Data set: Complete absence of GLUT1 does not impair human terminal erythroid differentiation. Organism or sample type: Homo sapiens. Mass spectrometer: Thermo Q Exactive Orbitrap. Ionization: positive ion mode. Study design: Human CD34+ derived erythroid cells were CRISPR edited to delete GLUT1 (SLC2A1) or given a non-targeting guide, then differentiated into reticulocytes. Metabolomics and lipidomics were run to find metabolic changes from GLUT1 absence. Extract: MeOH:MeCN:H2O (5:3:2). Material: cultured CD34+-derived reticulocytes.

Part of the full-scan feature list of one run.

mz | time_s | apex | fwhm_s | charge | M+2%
238.9274 | 79 | 1.1e4 | 10 | - | -
177.0644 | 79 | 1.1e4 | 31 | - | -
155.0703 | 79 | 1.0e4 | 6 | - | -
684.2023 | 79 | 9.8e3 | 6 | - | -
85.0848 | 79 | 9.8e3 | 9 | - | -
520.1389 | 79 | 8.1e3 | 9 | - | -
130.0080 | 79 | 9.4e4 | 53 | - | -
72.9379 | 79 | 4.2e4 | 53 | - | -
225.0156 | 79 | 4.0e4 | 35 | - | -
89.9405 | 79 | 1.7e4 | 44 | - | -
323.9958 | 79 | 1.4e4 | 32 | - | -
137.0596 | 79 | 9.2e3 | 9 | - | -
143.0395 | 80 | 2.7e4 | 47 | - | -
121.1014 | 80 | 1.5e4 | 49 | - | -
182.1175 | 80 | 1.1e4 | 9 | - | -
141.9832 | 80 | 1.1e4 | 21 | - | -
88.1127 | 80 | 1.0e4 | 12 | - | -
537.1658 | 80 | 8.1e3 | 11 | - | -
112.0066 | 80 | 9.8e3 | 18 | - | -
277.0740 | 80 | 9.1e3 | 8 | - | -
140.9820 | 81 | 2.5e4 | 37 | - | -
111.9848 | 81 | 9.3e3 | 12 | - | -
71.0299 | 81 | 8.2e4 | 51 | - | -
139.9632 | 81 | 4.0e4 | 52 | - | -
143.9967 | 81 | 1.8e4 | 42 | - | -
70.5151 | 81 | 1.2e4 | 15 | - | -
93.6025 | 81 | 9.0e3 | 7 | - | -
110.5222 | 81 | 8.2e3 | 3 | - | -
184.9693 | 81 | 7.6e3 | 6 | - | -
149.0597 | 82 | 2.0e4 | 21 | - | -
176.0133 | 82 | 1.7e4 | 45 | - | -
382.1546 | 82 | 1.2e4 | 9 | - | -
71.5303 | 83 | 1.4e4 | 34 | - | -
251.1058 | 83 | 1.1e4 | 10 | - | -
167.0705 | 83 | 9.0e3 | 4 | - | -
139.0025 | 83 | 8.3e3 | 6 | - | -
79.0186 | 83 | 2.2e5 | 45 | - | -
159.9691 | 83 | 1.4e5 | 50 | - | -
125.9864 | 83 | 1.0e5 | 55 | - | -
84.9604 | 83 | 6.6e4 | 51 | - | -
120.0238 | 83 | 6.4e4 | 48 | - | -
154.9668 | 83 | 5.5e4 | 56 | - | -
88.0238 | 83 | 5.4e4 | 38 | - | -
402.1301 | 83 | 5.0e4 | 11 | - | -
99.0142 | 83 | 3.9e4 | 8 | - | -
102.0135 | 83 | 3.5e4 | 55 | - | -
125.9643 | 83 | 1.6e4 | 49 | - | -
150.0141 | 83 | 1.4e4 | 36 | - | -
178.9905 | 83 | 1.3e4 | 44 | - | -
125.0026 | 83 | 1.2e4 | 37 | - | -
180.9897 | 83 | 9.5e3 | 23 | - | -
280.1621 | 83 | 9.2e3 | 5 | - | -
324.2166 | 83 | 9.1e3 | 8 | - | -
130.0170 | 83 | 9.1e3 | 9 | - | -
129.0523 | 83 | 8.6e3 | 3 | - | -
331.2839 | 84 | 1.0e4 | 13 | - | -
139.0502 | 84 | 1.0e4 | 14 | - | -
113.0964 | 86 | 1.5e4 | 48 | - | -
119.0139 | 86 | 1.3e4 | 40 | - | -
115.0505 | 86 | 8.3e3 | 4 | - | -
85.0848 | 86 | 8.2e3 | 8 | - | -
186.1852 | 86 | 7.8e3 | 5 | - | -
101.0714 | 86 | 4.8e4 | 6 | - | -
72.0452 | 86 | 3.5e4 | 6 | - | -
117.0661 | 86 | 2.8e4 | 5 | - | -
85.0403 | 86 | 2.4e4 | 4 | - | -
197.1032 | 86 | 1.5e4 | 4 | - | -
238.1295 | 86 | 1.2e4 | 3 | - | -
82.0659 | 86 | 1.0e4 | 14 | - | -
97.0766 | 86 | 1.0e4 | 4 | - | -
138.0661 | 86 | 9.5e3 | 3 | - | -
115.0869 | 86 | 8.5e3 | 4 | - | -
103.0507 | 86 | 7.3e3 | 4 | - | -
100.0398 | 87 | 1.0e5 | 6 | - | -
99.0558 | 87 | 9.6e4 | 6 | - | -
75.0561 | 87 | 4.9e4 | 7 | - | -
71.0612 | 87 | 3.4e4 | 6 | - | -
87.0923 | 87 | 3.1e4 | 6 | - | -
100.0636 | 87 | 3.0e4 | 4 | - | -
72.0690 | 87 | 1.8e4 | 4 | - | -
156.0767 | 87 | 1.5e4 | 4 | - | -
119.0818 | 87 | 9.4e3 | 4 | - | -
140.0818 | 87 | 2.5e5 | 5 | 1 | -
179.0926 | 87 | 4.6e4 | 5 | - | -
84.0563 | 87 | 4.1e4 | 5 | - | -
131.0816 | 87 | 4.1e4 | 6 | - | -
122.0715 | 87 | 2.9e4 | 6 | - | -
159.1379 | 87 | 2.6e4 | 50 | - | -
126.1027 | 87 | 2.2e4 | 6 | - | -
185.1535 | 87 | 1.4e4 | 42 | - | -
87.0560 | 87 | 1.4e4 | 7 | - | -
110.0717 | 87 | 1.3e4 | 5 | - | -
103.0871 | 87 | 1.2e4 | 4 | - | -
131.1068 | 87 | 1.1e4 | 30 | - | -
84.0644 | 87 | 1.1e4 | 8 | - | -
137.0822 | 87 | 9.4e3 | 3 | - | -
96.0562 | 87 | 9.0e3 | 4 | - | -
118.0501 | 88 | 1.5e4 | 7 | - | -
164.9299 | 88 | 1.1e4 | 18 | - | -
127.0867 | 88 | 1.0e4 | 8 | - | -
141.0658 | 88 | 9.3e3 | 4 | - | -
89.0716 | 88 | 9.2e3 | 4 | - | -
70.0741 | 88 | 8.0e3 | 3 | - | -
743.1932 | 88 | 7.8e3 | 6 | - | -
150.0445 | 89 | 9.3e3 | 9 | - | -
273.0905 | 89 | 4.7e4 | 63 | - | -
139.1117 | 89 | 2.3e4 | 57 | - | -
148.0184 | 89 | 1.8e4 | 46 | - | -
99.5316 | 89 | 1.7e4 | 39 | - | -
162.0019 | 89 | 1.4e4 | 36 | - | -
464.1303 | 89 | 9.7e3 | 21 | - | -
760.2196 | 89 | 8.5e3 | 5 | - | -
183.1379 | 89 | 7.7e3 | 6 | - | -
667.1756 | 90 | 1.1e4 | 15 | - | -
217.0658 | 90 | 9.6e3 | 15 | - | -
140.9855 | 90 | 9.5e3 | 22 | - | -
430.0409 | 90 | 8.6e3 | 10 | - | -
197.1535 | 90 | 8.1e3 | 8 | - | -
98.9561 | 90 | 1.3e4 | 36 | - | -
239.2367 | 90 | 1.0e4 | 16 | - | -
210.9326 | 90 | 9.7e3 | 9 | - | -
128.9509 | 91 | 2.0e5 | 56 | - | -
130.9665 | 91 | 1.7e5 | 49 | - | -
148.9770 | 91 | 5.5e4 | 46 | - | -
99.0142 | 91 | 3.6e4 | 5 | - | -
135.9454 | 91 | 3.0e4 | 34 | - | -
107.9508 | 91 | 1.7e4 | 37 | - | -
208.9436 | 91 | 1.5e4 | 36 | - | -
91.0282 | 91 | 1.0e4 | 10 | - | -
280.9605 | 91 | 8.9e3 | 4 | - | -
213.1847 | 91 | 7.8e3 | 9 | - | -
142.1168 | 91 | 1.6e5 | 61 | - | -
162.9980 | 91 | 1.2e5 | 43 | - | -
128.0194 | 91 | 5.0e4 | 51 | - | -
121.9718 | 91 | 3.6e4 | 46 | - | -
141.9790 | 91 | 2.4e4 | 38 | - | -
150.0266 | 91 | 1.8e4 | 53 | - | -
628.1939 | 91 | 1.8e4 | 37 | - | -
161.0027 | 91 | 1.8e4 | 34 | - | -
171.1016 | 91 | 1.5e4 | 48 | - | -
149.9665 | 91 | 1.4e4 | 39 | - | -
279.0907 | 91 | 1.4e4 | 11 | - | -
413.2658 | 91 | 1.3e4 | 25 | - | -
217.9598 | 91 | 1.2e4 | 21 | - | -
199.1692 | 91 | 1.2e4 | 25 | - | -
593.1571 | 91 | 1.1e4 | 10 | - | -
117.0549 | 91 | 9.6e3 | 14 | - | -
97.9919 | 91 | 8.8e3 | 5 | - | -
324.2166 | 91 | 8.8e3 | 7 | - | -
119.0857 | 91 | 8.2e3 | 5 | - | -
137.9868 | 92 | 3.8e4 | 43 | - | -
536.1647 | 92 | 2.2e4 | 51 | - | -
79.5203 | 92 | 1.2e4 | 36 | - | -
195.0992 | 92 | 1.1e4 | 24 | - | -
299.0789 | 92 | 1.0e4 | 20 | - | -
116.9766 | 92 | 9.3e3 | 7 | - | -
269.2107 | 92 | 8.6e3 | 5 | - | -
83.0498 | 92 | 9.4e3 | 9 | - | -
187.0937 | 92 | 9.2e3 | 16 | - | -
70.5151 | 92 | 9.2e3 | 9 | - | -
90.9773 | 92 | 8.3e3 | 9 | - | -
163.9980 | 93 | 1.1e4 | 26 | - | -
230.9639 | 93 | 1.0e4 | 11 | - | -
652.0523 | 93 | 9.4e3 | 6 | - | -
116.9664 | 93 | 5.5e4 | 42 | - | -
149.9528 | 93 | 1.0e4 | 18 | - | -
111.0099 | 94 | 9.5e3 | 4 | - | -
88.9691 | 94 | 8.6e3 | 5 | - | -
684.2020 | 94 | 9.7e3 | 14 | - | -
113.0906 | 94 | 7.9e3 | 6 | - | -
167.9770 | 95 | 5.5e4 | 40 | - | -
91.0579 | 95 | 1.3e4 | 36 | - | -
243.1701 | 95 | 1.2e4 | 10 | - | -
183.1017 | 95 | 1.2e4 | 11 | - | -
384.9666 | 95 | 1.1e4 | 12 | - | -
85.0516 | 95 | 9.6e3 | 7 | - | -
629.1946 | 95 | 9.0e3 | 7 | - | -
138.9859 | 95 | 3.2e4 | 42 | - | -
758.2207 | 95 | 1.2e4 | 38 | - | -
133.1013 | 95 | 7.8e3 | 11 | - | -
83.0223 | 95 | 7.6e3 | 5 | - | -
117.9800 | 96 | 8.3e3 | 4 | - | -
222.1123 | 96 | 2.7e5 | 31 | - | -
341.0029 | 96 | 7.1e4 | 34 | - | -
184.9607 | 96 | 9.7e3 | 9 | - | -
555.1757 | 96 | 9.6e3 | 4 | - | -
207.0051 | 96 | 9.3e3 | 9 | - | -
148.9324 | 96 | 8.7e3 | 9 | - | -
130.0169 | 96 | 8.1e3 | 4 | - | -
224.1279 | 97 | 2.2e5 | 12 | 1 | -
606.9192 | 97 | 2.2e4 | 15 | - | -
80.9486 | 97 | 1.6e4 | 36 | - | -
299.0613 | 97 | 1.4e4 | 41 | - | -
301.4738 | 97 | 1.2e4 | 7 | - | -
173.1172 | 97 | 9.2e3 | 6 | - | -
172.1694 | 97 | 7.3e3 | 4 | - | -
333.5692 | 97 | 2.8e4 | 3 | - | -
184.1444 | 97 | 9.2e3 | 24 | - | -
308.0908 | 98 | 1.7e5 | 11 | 1 | -
158.1539 | 98 | 7.9e4 | 5 | - | -
200.9722 | 98 | 5.5e4 | 53 | - | -
99.0141 | 98 | 3.9e4 | 4 | - | -
223.1156 | 98 | 3.5e4 | 28 | - | -
176.9718 | 98 | 3.5e4 | 35 | - | -
167.0554 | 98 | 2.8e4 | 55 | - | -
204.1229 | 98 | 2.5e4 | 4 | - | -
117.9350 | 98 | 2.4e4 | 50 | - | -
182.1175 | 98 | 2.0e4 | 5 | - | -
139.0501 | 98 | 1.7e4 | 8 | - | -
88.1127 | 98 | 1.7e4 | 5 | - | -
289.9657 | 98 | 1.5e4 | 40 | - | -
121.0399 | 98 | 1.4e4 | 2 | - | -
126.9555 | 98 | 1.3e4 | 39 | - | -
280.9605 | 98 | 1.2e4 | 3 | - | -
169.1222 | 98 | 1.2e4 | 42 | - | -
152.0473 | 98 | 1.2e4 | 24 | - | -
508.1881 | 98 | 1.0e4 | 10 | - | -
537.1656 | 98 | 9.8e3 | 12 | - | -
163.9649 | 98 | 9.7e3 | 8 | - | -
129.0529 | 98 | 9.0e3 | 9 | - | -
464.1304 | 98 | 7.8e3 | 3 | - | -
304.0659 | 98 | 2.8e5 | 2 | 1 | -
286.0553 | 98 | 9.5e4 | 2 | - | -
276.0710 | 98 | 8.0e4 | 2 | - | -
258.0602 | 98 | 5.1e4 | 2 | - | -
212.0551 | 98 | 3.0e4 | 2 | - | -
240.1227 | 98 | 2.9e4 | 10 | - | -
360.0324 | 98 | 2.1e4 | 3 | - | -
330.0725 | 98 | 1.5e4 | 2 | - | -
118.9676 | 98 | 1.5e4 | 11 | - | -
213.9225 | 98 | 1.4e4 | 31 | - | -
129.0181 | 98 | 1.2e4 | 3 | - | -
125.0235 | 98 | 1.2e4 | 44 | - | -
197.0596 | 98 | 1.1e4 | 23 | - | -
238.1071 | 99 | 3.4e4 | 7 | - | -
140.1069 | 99 | 1.8e4 | 2 | - | -
141.0657 | 99 | 8.9e3 | 5 | - | -
121.0286 | 99 | 8.2e3 | 5 | - | -
210.1123 | 99 | 1.5e5 | 3 | - | -
241.1540 | 99 | 3.6e4 | 4 | - | -
234.0971 | 99 | 3.4e4 | 5 | - | -
297.1153 | 99 | 1.4e4 | 6 | - | -
186.9561 | 100 | 1.3e5 | 37 | - | -
380.1481 | 100 | 7.7e4 | 2 | - | -
102.1282 | 100 | 7.4e4 | 5 | - | -
173.0783 | 100 | 7.4e4 | 2 | - | -
140.0681 | 100 | 7.0e4 | 15 | - | -
88.0049 | 100 | 5.0e4 | 17 | - | -
116.1437 | 100 | 4.6e4 | 3 | - | -
163.9401 | 100 | 3.5e4 | 13 | - | -
79.5870 | 100 | 3.5e4 | 3 | - | -
156.9660 | 100 | 3.4e4 | 47 | - | -
112.9562 | 100 | 2.3e4 | 52 | - | -
114.9673 | 100 | 2.3e4 | 51 | - | -
125.0711 | 100 | 2.0e4 | 16 | - | -
295.1191 | 100 | 1.8e4 | 10 | - | -
184.0967 | 100 | 1.8e5 | 2 | - | -
258.0735 | 100 | 1.5e5 | 2 | - | -
228.1204 | 100 | 1.4e5 | 2 | - | -
102.1156 | 100 | 9.0e4 | 3 | - | -
89.0604 | 100 | 8.1e4 | 3 | - | -
131.9743 | 100 | 7.6e4 | 54 | - | -
264.0816 | 100 | 7.4e4 | 2 | - | -
151.0965 | 100 | 6.1e4 | 4 | - | -
85.5910 | 100 | 5.8e4 | 4 | - | -
162.0761 | 100 | 5.8e4 | 5 | - | -
97.9693 | 100 | 4.7e4 | 53 | - | -
69.0456 | 100 | 4.3e4 | 54 | - | -
233.0784 | 100 | 4.0e4 | 2 | - | -
184.1695 | 100 | 4.0e4 | 2 | - | -
204.2201 | 100 | 3.7e4 | 2 | - | -
94.1041 | 100 | 3.5e4 | 2 | - | -
171.9929 | 100 | 3.5e4 | 15 | - | -
475.1488 | 100 | 3.0e4 | 2 | - | -
161.9695 | 100 | 2.7e4 | 13 | - | -
140.9616 | 100 | 2.5e4 | 8 | - | -
225.2046 | 100 | 2.1e4 | 2 | - | -
519.1383 | 100 | 2.0e4 | 52 | - | -
124.0758 | 100 | 2.0e4 | 3 | - | -
263.6839 | 101 | 2.9e5 | 1 | - | -
116.0709 | 101 | 2.5e5 | 5 | - | -
263.9348 | 101 | 1.9e5 | 1 | - | -
768.5355 | 101 | 1.5e5 | 2 | - | -
84.0815 | 101 | 1.4e5 | 58 | - | -
362.7584 | 101 | 1.3e5 | 1 | - | -
71.0738 | 101 | 1.2e5 | 3 | - | -
233.1494 | 101 | 1.1e5 | 2 | - | -
230.1398 | 101 | 1.0e5 | 1 | - | -
231.0838 | 101 | 7.0e4 | 2 | - | -
189.1232 | 101 | 6.1e4 | 2 | - | -
236.1279 | 101 | 6.0e4 | 2 | - | -
114.9718 | 101 | 5.1e4 | 14 | - | -
72.0816 | 101 | 5.1e4 | 4 | - | -
186.1851 | 101 | 2.7e4 | 2 | - | -
232.1542 | 101 | 2.9e5 | 2 | - | -
434.7796 | 101 | 2.7e5 | 1 | - | -
234.1774 | 101 | 2.5e5 | 2 | - | -
250.8467 | 101 | 1.6e5 | 1 | - | -
77.9996 | 101 | 1.5e5 | 6 | - | -
73.5327 | 101 | 1.4e5 | 3 | - | -
445.1382 | 101 | 8.2e4 | 2 | - | -
392.1481 | 101 | 7.0e4 | 2 | - | -
120.0810 | 101 | 5.3e4 | 3 | - | -
166.0863 | 101 | 5.2e4 | 3 | - | -
201.1094 | 101 | 4.5e4 | 3 | - | -
250.1435 | 101 | 4.2e4 | 2 | - | -
292.1918 | 101 | 2.5e5 | 1 | - | -
251.5188 | 101 | 1.8e5 | 2 | - | -
170.0811 | 101 | 1.3e5 | 2 | - | -
229.1545 | 101 | 1.2e5 | 2 | - | -
123.1171 | 101 | 1.0e5 | 4 | - | -
171.1253 | 101 | 7.3e4 | 2 | - | -
110.0091 | 101 | 6.4e4 | 55 | - | -
122.0967 | 101 | 5.8e4 | 2 | - | -
175.0964 | 101 | 4.7e4 | 2 | - | -
151.0353 | 101 | 4.6e4 | 5 | - | -
82.0145 | 101 | 4.6e4 | 53 | - | -
90.0091 | 101 | 4.4e4 | 8 | - | -
150.1278 | 101 | 4.3e4 | 3 | - | -
122.0273 | 101 | 4.2e4 | 3 | - | -
86.0971 | 101 | 4.2e4 | 5 | - | -
83.5366 | 101 | 3.9e4 | 5 | - | -
127.1118 | 101 | 3.3e4 | 52 | - | -
199.9878 | 101 | 3.3e4 | 14 | - | -
90.0920 | 101 | 3.3e4 | 60 | - | -
165.9828 | 101 | 2.1e4 | 50 | - | -
82.5378 | 102 | 2.5e5 | 44 | - | -
253.1281 | 102 | 2.3e5 | 1 | - | -
275.1099 | 102 | 2.2e5 | 1 | - | -
133.0860 | 102 | 1.6e5 | 2 | - | -
109.1016 | 102 | 1.5e5 | 3 | - | -
176.0740 | 102 | 1.2e5 | 2 | - | -
285.1934 | 102 | 1.2e5 | 2 | - | -
243.1465 | 102 | 9.4e4 | 2 | - | -
157.0835 | 102 | 9.4e4 | 3 | - | -
200.0917 | 102 | 9.1e4 | 3 | - | -
177.1121 | 102 | 7.5e4 | 4 | - | -
132.1020 | 102 | 6.9e4 | 4 | - | -
143.0941 | 102 | 6.7e4 | 2 | - | -
111.9687 | 102 | 5.9e4 | 53 | - | -
367.1498 | 102 | 5.5e4 | 2 | - | -
271.8453 | 102 | 2.9e5 | 2 | 3 | -
231.1703 | 102 | 2.6e5 | 2 | - | -
328.2327 | 102 | 1.6e5 | 1 | - | -
231.1205 | 102 | 9.6e4 | 3 | - | -
364.1864 | 102 | 8.3e4 | 2 | - | -
379.1497 | 102 | 8.2e4 | 1 | - | -
226.0710 | 102 | 7.4e4 | 2 | - | -
111.0445 | 102 | 5.9e4 | 3 | - | -
101.0603 | 102 | 5.1e4 | 3 | - | -
349.1833 | 103 | 2.9e5 | 1 | - | -
779.2463 | 103 | 2.2e5 | 1 | - | -
714.3922 | 103 | 2.1e5 | 1 | - | -
292.2012 | 103 | 2.0e5 | 1 | - | -
332.8716 | 103 | 1.8e5 | 1 | - | -
195.0765 | 103 | 1.5e5 | 3 | - | -
140.0707 | 103 | 1.5e5 | 2 | - | -
100.0762 | 103 | 9.0e4 | 47 | - | -
99.0142 | 103 | 5.3e4 | 5 | - | -
180.1020 | 103 | 5.0e4 | 3 | - | -
182.0813 | 103 | 3.6e4 | 4 | - | -
100.0117 | 103 | 3.0e4 | 5 | - | -
133.9747 | 103 | 2.2e4 | 7 | - | -
225.1097 | 103 | 1.8e5 | 2 | - | -
389.2571 | 103 | 1.7e5 | 1 | - | -
152.0707 | 103 | 1.5e5 | 2 | - | -
202.1802 | 103 | 1.3e5 | 2 | - | -
209.1384 | 103 | 1.2e5 | 2 | - | -
99.0811 | 103 | 1.2e5 | 2 | - | -
135.1017 | 103 | 1.1e5 | 3 | - | -
143.1068 | 103 | 9.7e4 | 2 | - | -
80.0503 | 103 | 8.1e4 | 14 | - | -
168.0656 | 103 | 7.3e4 | 2 | - | -
183.1003 | 103 | 7.2e4 | 2 | - | -
151.0243 | 103 | 6.0e4 | 2 | - | -
97.5149 | 103 | 5.5e4 | 53 | - | -
100.0130 | 103 | 4.4e4 | 11 | - | -
83.0382 | 103 | 3.6e4 | 7 | - | -
139.0754 | 103 | 2.7e4 | 5 | - | -
97.0655 | 104 | 1.4e5 | 2 | - | -
228.0868 | 104 | 1.3e5 | 1 | - | -
160.0428 | 104 | 1.2e5 | 2 | - | -
144.0656 | 104 | 1.0e5 | 10 | - | -
441.1438 | 104 | 6.8e4 | 2 | - | -
156.1020 | 104 | 3.9e4 | 4 | - | -
138.0551 | 104 | 2.6e5 | 2 | - | -
257.0995 | 104 | 2.3e5 | 2 | - | -
525.2883 | 104 | 1.4e5 | 1 | - | -
258.0973 | 104 | 7.2e4 | 2 | - | -
446.1954 | 104 | 4.7e4 | 2 | - | -
520.2321 | 104 | 3.8e4 | 2 | - | -
608.3851 | 104 | 2.0e5 | 1 | - | -
326.7093 | 104 | 1.9e5 | 2 | - | -
688.5026 | 104 | 1.6e5 | 1 | - | -
631.2523 | 104 | 1.3e5 | 2 | - | -
688.5476 | 104 | 1.0e5 | 2 | - | -
658.6536 | 104 | 1.0e5 | 2 | - | -
688.7295 | 104 | 8.2e4 | 2 | - | -
688.5942 | 104 | 7.3e4 | 2 | - | -
606.3691 | 104 | 6.1e4 | 2 | - | -
